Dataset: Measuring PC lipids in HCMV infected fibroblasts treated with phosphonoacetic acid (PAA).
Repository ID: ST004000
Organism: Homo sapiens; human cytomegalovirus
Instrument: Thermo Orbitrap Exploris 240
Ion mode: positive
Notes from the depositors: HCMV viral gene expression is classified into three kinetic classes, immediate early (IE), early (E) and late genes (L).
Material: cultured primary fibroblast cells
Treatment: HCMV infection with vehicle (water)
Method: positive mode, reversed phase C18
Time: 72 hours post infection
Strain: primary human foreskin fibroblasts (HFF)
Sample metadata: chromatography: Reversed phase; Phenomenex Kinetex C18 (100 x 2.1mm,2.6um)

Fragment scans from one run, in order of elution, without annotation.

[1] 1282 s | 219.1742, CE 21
73.8854 / 3, 171.1274 / 3, 177.0915 / 3
219.1743 / 100

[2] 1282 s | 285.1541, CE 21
79.1129 / 7, 116.9113 / 6, 116.9663 / 30
159.0130 / 45, 199.0443 / 11, 201.0600 / 48
203.0706 / 8, 241.0913 / 27, 243.1069 / 72
253.1046 / 9, 260.9943 / 7, 285.1539 / 100

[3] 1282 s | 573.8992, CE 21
62.7018 / 77, 75.3300 / 71, 92.1132 / 79
99.1756 / 78, 142.6788 / 71, 177.6808 / 75
516.8407 / 100, 540.7855 / 87

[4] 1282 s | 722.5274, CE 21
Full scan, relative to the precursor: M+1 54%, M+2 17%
143.1256 / 3, 169.2090 / 2, 233.2938 / 2
354.9989 / 3, 416.4816 / 2, 427.3889 / 3
495.2655 / 10, 551.3282 / 22, 578.8943 / 2
607.3903 / 24, 663.4536 / 38, 695.5148 / 3
722.5267 / 100

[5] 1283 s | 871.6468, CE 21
209.2012 / 100, 269.0174 / 8, 280.8094 / 10
303.1495 / 8, 401.3324 / 8, 442.4525 / 9
520.7966 / 10, 577.2936 / 10

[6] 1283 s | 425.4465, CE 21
57.0836 / 26, 86.0250 / 24, 93.9397 / 26
128.8742 / 23, 130.8781 / 26, 151.1830 / 23
202.0887 / 41, 268.0683 / 24, 309.6898 / 25
365.7900 / 100, 383.8014 / 42

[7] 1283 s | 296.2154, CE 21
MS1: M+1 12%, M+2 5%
90.9766 / 2, 125.1073 / 23, 207.1856 / 46
296.2154 / 100

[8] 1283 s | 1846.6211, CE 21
229.5046 / 83, 255.7243 / 75, 278.5779 / 82
292.2388 / 84, 353.1375 / 91, 465.2163 / 83
566.5694 / 79, 584.5366 / 77, 644.2463 / 75
686.1168 / 75, 781.1586 / 88, 843.5369 / 100
1143.2651 / 84

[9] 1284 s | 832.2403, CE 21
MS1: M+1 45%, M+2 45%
133.0392 / 7, 239.0946 / 8, 281.0510 / 10
291.8166 / 8, 299.0618 / 15, 355.0707 / 65
429.0900 / 11, 439.3735 / 10, 468.1521 / 8
715.6057 / 8, 832.2399 / 100

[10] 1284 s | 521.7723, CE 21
58.0375 / 14, 102.9998 / 13, 107.9046 / 12
121.9151 / 15, 144.8753 / 16, 149.0438 / 14
202.0887 / 27, 234.9247 / 14, 286.3145 / 15
330.8455 / 100, 341.1934 / 13, 521.7725 / 83

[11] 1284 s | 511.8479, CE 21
96.9654 / 70, 99.0695 / 77, 133.0859 / 94
169.0639 / 67, 190.2380 / 64, 238.2027 / 66
295.2197 / 68, 361.7932 / 100, 373.8005 / 77
399.3456 / 73, 406.7918 / 82, 469.7996 / 94
483.3446 / 71

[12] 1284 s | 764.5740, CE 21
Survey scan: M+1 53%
102.1277 / 100, 764.5740 / 37

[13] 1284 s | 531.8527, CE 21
81.0913 / 33, 120.8699 / 39, 142.1227 / 100
142.1594 / 45, 248.0968 / 42, 423.1609 / 38

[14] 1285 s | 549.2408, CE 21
124.0748 / 56, 151.9641 / 60, 202.0663 / 63
254.2459 / 56, 259.2036 / 65, 273.7132 / 66
344.8958 / 67, 359.0987 / 68, 413.2686 / 88
431.7771 / 100

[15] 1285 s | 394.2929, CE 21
80.9565 / 52, 128.0482 / 49, 128.1065 / 41
141.1883 / 44, 143.0062 / 53, 149.0235 / 78
150.0266 / 85, 151.0288 / 64, 209.1171 / 100
347.9192 / 52, 376.4627 / 50

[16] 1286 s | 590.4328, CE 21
93.9633 / 16, 102.1277 / 100, 236.0476 / 15
330.8452 / 49, 421.7555 / 15, 590.4266 / 30

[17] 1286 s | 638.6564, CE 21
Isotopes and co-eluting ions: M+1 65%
100.0726 / 5, 102.1277 / 100, 157.1033 / 4
157.9589 / 5, 158.9640 / 7, 165.0494 / 5
179.8515 / 5, 230.1136 / 5, 255.2057 / 6
299.3060 / 9, 397.2699 / 5, 537.5332 / 15
565.5656 / 7, 585.6758 / 5, 638.6553 / 28

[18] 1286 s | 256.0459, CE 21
125.1071 / 10, 194.0092 / 70, 256.0460 / 100

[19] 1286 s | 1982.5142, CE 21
173.6762 / 90, 199.2882 / 100, 202.3846 / 91
206.1667 / 88, 234.8246 / 88, 257.6873 / 92
963.6142 / 94

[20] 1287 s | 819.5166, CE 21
126.9918 / 42, 156.1748 / 100, 230.0636 / 39
325.3787 / 38, 429.2430 / 38, 439.0823 / 35
670.6379 / 51, 730.8053 / 44

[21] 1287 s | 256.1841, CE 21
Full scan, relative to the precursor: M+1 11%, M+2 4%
125.1073 / 1, 194.0091 / 4, 256.1839 / 100

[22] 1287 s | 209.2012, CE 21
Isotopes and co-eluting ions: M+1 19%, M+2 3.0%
149.0233 / 4, 167.0342 / 1, 209.2011 / 100

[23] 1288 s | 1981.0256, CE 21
168.5521 / 97, 176.3240 / 76, 198.0076 / 78
251.3352 / 78, 334.2041 / 81, 334.5010 / 78
353.0851 / 72, 370.4528 / 79, 448.5127 / 96
473.9331 / 76, 682.1259 / 99, 1085.0063 / 95
1316.4606 / 100, 1612.9026 / 84

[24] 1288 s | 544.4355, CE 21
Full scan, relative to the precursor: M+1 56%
68.0194 / 100, 78.9314 / 85, 127.0281 / 97
151.8370 / 75, 156.9772 / 85, 183.1479 / 94
192.7806 / 76, 223.2824 / 90, 390.0313 / 77
442.2148 / 92, 535.1844 / 86

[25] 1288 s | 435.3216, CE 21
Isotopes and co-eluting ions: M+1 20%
74.9125 / 31, 198.0206 / 37, 221.1293 / 31
229.7663 / 33, 326.6908 / 39, 332.7308 / 35
435.3241 / 100

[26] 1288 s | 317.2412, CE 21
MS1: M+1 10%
63.9235 / 8, 102.1277 / 100, 102.9348 / 9
142.0116 / 8, 161.0832 / 8, 246.9512 / 8
266.2157 / 9, 271.0291 / 9, 282.1833 / 8

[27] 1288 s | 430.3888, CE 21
60.0808 / 23, 64.9774 / 15, 84.0914 / 8
117.9695 / 8, 129.0145 / 11, 158.9641 / 100
211.7819 / 9, 360.0301 / 11, 422.2087 / 8
425.4034 / 8, 430.3887 / 16

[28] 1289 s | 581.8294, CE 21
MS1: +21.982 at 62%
66.0987 / 59, 205.1711 / 66, 206.0851 / 63
233.1290 / 68, 245.8836 / 61, 408.7892 / 86
557.7911 / 100

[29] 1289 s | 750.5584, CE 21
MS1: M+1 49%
88.1120 / 100, 750.5583 / 57

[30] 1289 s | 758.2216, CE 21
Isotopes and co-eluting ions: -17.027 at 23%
149.0449 / 8, 149.1529 / 3, 221.0844 / 7
225.0430 / 3, 239.0954 / 7, 270.0154 / 3
281.0512 / 14, 299.0609 / 25, 341.0182 / 9
355.0705 / 11, 359.0287 / 12, 383.3534 / 3
415.0367 / 15, 429.0891 / 13, 449.0984 / 3
498.3741 / 4, 503.1061 / 12, 603.6876 / 4
653.1813 / 3, 734.4233 / 3, 746.1854 / 3
758.2214 / 100

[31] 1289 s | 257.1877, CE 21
74.1088 / 1, 88.1112 / 1, 194.0090 / 1
195.0124 / 2, 257.1876 / 100

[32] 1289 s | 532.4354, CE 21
142.1227 / 100, 142.1596 / 28, 333.8168 / 31
436.9415 / 23

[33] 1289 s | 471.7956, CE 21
52.9458 / 50, 53.9964 / 43, 56.0698 / 39
102.1278 / 100, 201.2501 / 44, 202.1151 / 45
245.1580 / 44, 354.0180 / 45, 413.2652 / 63

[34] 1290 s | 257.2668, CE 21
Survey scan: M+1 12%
195.0124 / 2, 196.0051 / 3, 203.0113 / 1
257.2668 / 100

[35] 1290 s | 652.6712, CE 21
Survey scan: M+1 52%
74.9234 / 7, 88.1120 / 100, 92.0204 / 7
106.0253 / 8, 544.9526 / 9, 652.6727 / 47

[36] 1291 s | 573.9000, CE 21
73.9742 / 96, 90.9368 / 91, 106.0790 / 87
227.2799 / 95, 454.2232 / 100

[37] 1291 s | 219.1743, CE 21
65.9032 / 2, 219.1743 / 100

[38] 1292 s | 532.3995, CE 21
76.0379 / 24, 90.0265 / 26, 98.9462 / 23
114.0032 / 26, 142.1227 / 100, 203.8761 / 26
392.8579 / 23, 509.2682 / 26

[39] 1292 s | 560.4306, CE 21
170.1542 / 100, 352.1541 / 42, 505.7656 / 41
539.6356 / 48

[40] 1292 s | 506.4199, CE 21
58.9207 / 58, 81.9320 / 56, 112.9029 / 72
116.1070 / 100, 138.9805 / 56, 475.2000 / 61
